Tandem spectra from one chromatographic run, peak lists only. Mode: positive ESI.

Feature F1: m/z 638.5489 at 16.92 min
{132.0383|100,620.5983|14,146.0450|2}

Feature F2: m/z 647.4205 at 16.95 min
{591.3588|100,647.4208|81,535.2959|58,479.2335|8}

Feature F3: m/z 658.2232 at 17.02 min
{237.0787|100,239.0755|40,238.0794|29,163.0601|8,311.0974|6,313.0948|4,312.0973|2}

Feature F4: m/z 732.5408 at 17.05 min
{183.9959|100,184.9676|19,470.3228|5,472.3513|3,714.6237|3,713.6791|3,498.4247|3,496.3629|3,185.9606|2}

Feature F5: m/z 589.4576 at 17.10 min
{571.5341|100,570.5776|46,375.2956|42,277.1887|39,179.1154|19,531.4678|18,251.1772|16,265.1846|14,385.2874|14,553.5562|12,295.2540|11,572.5586|11,533.4366|7,542.6061|6,135.0362|5,515.6021|5,321.3673|5,561.3206|4}

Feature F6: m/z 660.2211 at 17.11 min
{239.0755|100,237.0787|96,238.0792|52,240.0766|21,241.0720|12,313.0952|8,163.0601|8,642.5095|6,165.0564|4,388.2861|3,312.0984|3,164.0598|3,314.0959|3,406.2957|2,311.0956|2,315.0913|2}

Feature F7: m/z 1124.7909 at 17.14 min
{1124.7903|100,618.5140|15,533.4271|14,436.4152|10,643.3844|8,658.3626|6,364.4287|6,220.8934|6,326.0010|6,583.7719|6,467.1758|6,827.2496|6,1105.2897|5,651.8002|5,1070.6309|5,163.0355|5,201.7744|5}

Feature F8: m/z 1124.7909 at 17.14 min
{661.4481|100,643.4889|52,1106.8936|25,675.5258|6,625.5095|6,592.5060|5,959.8581|4,657.4231|3,941.7529|3}

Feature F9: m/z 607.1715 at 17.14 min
{163.0601|100,237.0787|55,281.0503|33,311.0973|16,149.0445|15,299.0611|13,225.0424|12,181.0705|10,221.0837|10,207.0320|9,147.0653|8,341.0159|7,495.2636|7,551.3271|5,223.0267|4,297.0457|3,588.5859|3,550.3158|3}

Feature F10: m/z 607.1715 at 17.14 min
{589.6064|100,588.5928|89,237.0376|86,385.1118|84,311.0851|67,162.9981|65,551.4427|26,571.6104|10,133.0086|7,570.5941|7,560.6325|6,545.4872|6,590.5913|6,354.9516|6,281.1173|5,181.0786|5,503.1967|5,429.1968|5}

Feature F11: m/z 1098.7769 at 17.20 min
{661.4495|100,643.4344|50,1080.8671|29,647.4481|9,625.4988|5,915.8605|5,629.5139|4,633.3986|4,933.8469|4,592.4423|3,615.4678|3}

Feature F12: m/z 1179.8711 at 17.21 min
{1161.9817|100,1143.9800|16,1121.7856|10,1162.9545|10,751.4391|10,901.6066|7,1035.0089|7,1117.9567|6,1148.0331|6,961.9476|5,697.5906|5,1130.0125|4,583.6022|4,903.5999|4,910.8412|4,1104.2018|4,875.8232|4}

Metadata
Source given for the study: soil microbial community
Acquired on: LTQ Orbitrap Velos Pro
Time: 20 min after wet-up
Material: arid grassland soil
Method: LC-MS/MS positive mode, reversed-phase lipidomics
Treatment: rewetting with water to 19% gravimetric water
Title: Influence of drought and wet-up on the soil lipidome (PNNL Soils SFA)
